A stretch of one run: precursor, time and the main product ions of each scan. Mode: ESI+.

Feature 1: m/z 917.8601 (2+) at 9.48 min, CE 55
178.0778(565) | 179.0856(999) | 180.0890(143) |
192.0332(196) | 194.0489(563) | 195.0524(44) |
210.0439(58) | 212.0594(226) | 220.0281(23) |
235.0754(62) | 238.0387(72) | 256.0492(37) |
360.1270(70)

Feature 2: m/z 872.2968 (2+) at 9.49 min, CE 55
144.0809(78) | 146.0601(349) | 159.0918(136) |
178.0778(462) | 179.0857(999) | 180.0889(137) |
188.0707(354) | 215.0492(298) | 216.0333(427) |
218.0490(97) | 233.0598(86) | 234.0439(179) |
259.0391(123) | 261.0548(113) | 262.0388(204) |
280.0494(62) | 287.0339(224) | 305.0445(140)

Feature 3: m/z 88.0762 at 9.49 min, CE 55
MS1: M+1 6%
68.8843(5) | 70.0659(7) | 77.9454(6) |
84.9381(7) | 88.0763(999)

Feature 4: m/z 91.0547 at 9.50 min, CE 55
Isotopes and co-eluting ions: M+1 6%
64.8959(10) | 65.0394(173) | 65.9552(11) |
91.0548(999)

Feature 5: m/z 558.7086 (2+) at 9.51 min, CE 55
178.0779(602) | 179.0859(999) | 180.0891(110) |
192.0334(241) | 194.0491(545) | 195.0526(29) |
210.0440(92) | 212.0596(305) | 220.0287(32) |
235.0758(43) | 238.0389(65) | 256.0494(35) |
273.0439(20) | 360.1273(35)

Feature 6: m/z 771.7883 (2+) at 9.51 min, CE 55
121.0651(348) | 178.0779(436) | 179.0857(999) |
180.0891(100) | 192.0333(60) | 215.0493(194) |
216.0334(238) | 217.0650(50) | 218.0490(64) |
233.0599(64) | 234.0440(106) | 243.0444(44) |
259.0392(64) | 261.0548(222) | 262.0390(114) |
279.0654(55) | 287.0341(92) | 305.0446(62)

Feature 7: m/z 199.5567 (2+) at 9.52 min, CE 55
56.9656(78) | 74.0971(33) | 98.0605(28) |
121.0651(31) | 163.0070(43) | 165.0222(29) |
178.0779(999) | 179.0861(939) | 180.0891(150) |
181.0175(68) | 183.0330(79) | 192.0333(895) |
193.0370(67) | 194.0490(65) | 210.0439(371) |
211.0471(34) | 212.0597(36) | 233.0598(55)

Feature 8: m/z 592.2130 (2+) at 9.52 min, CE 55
121.0651(261) | 178.0778(497) | 179.0858(999) |
180.0890(156) | 192.0333(90) | 206.0492(41) |
215.0492(166) | 216.0335(172) | 217.0651(57) |
218.0489(42) | 233.0600(57) | 234.0439(91) |
259.0392(42) | 261.0548(191) | 262.0388(92) |
279.0654(52) | 284.0705(41) | 287.0342(43)

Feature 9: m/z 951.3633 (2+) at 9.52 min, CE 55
178.0779(471) | 179.0857(999) | 180.0891(133) |
192.0333(63) | 215.0493(216) | 216.0334(251) |
217.0649(48) | 218.0491(58) | 233.0600(63) |
234.0439(99) | 243.0444(42) | 259.0392(55) |
261.0548(210) | 262.0389(114) | 279.0653(51) |
284.0709(40) | 287.0339(95) | 305.0445(64)

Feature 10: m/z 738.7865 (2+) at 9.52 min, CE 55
178.0779(580) | 179.0857(999) | 180.0891(148) |
192.0333(212) | 194.0490(576) | 195.0526(34) |
210.0439(74) | 212.0595(257) | 213.0631(21) |
220.0280(26) | 235.0754(49) | 238.0388(64) |
256.0492(37) | 273.0435(22) | 360.1272(53)

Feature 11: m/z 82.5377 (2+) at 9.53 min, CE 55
55.0550(177) | 56.0503(36) | 56.9656(999) |
58.5054(37) | 65.8525(48) | 67.5106(187) |
71.0298(348) | 71.2956(37) | 71.3387(38) |
76.5159(97) | 77.5402(47) | 80.0350(146) |
82.5377(110) | 88.0238(40) | 97.1519(38) |
100.0249(116) | 123.0407(42) | 124.7014(37)

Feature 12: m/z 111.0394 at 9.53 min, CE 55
59.9309(483) | 65.9524(495) | 70.9426(999) |
88.0050(553) | 105.0038(613) | 107.9291(532)

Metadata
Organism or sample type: Bacteroides thetaiotaomicron
Mass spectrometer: Thermo Q-Exactive HF
Material: microbial cells
Strain: ATCC 29148
Time: 24 h
Method: Fmoc-derivatization-LC-HRMS
Treatment: 13C-labelled inulin tracer
This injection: sample source: Bacteroides thetaiotaomicron cells
Project: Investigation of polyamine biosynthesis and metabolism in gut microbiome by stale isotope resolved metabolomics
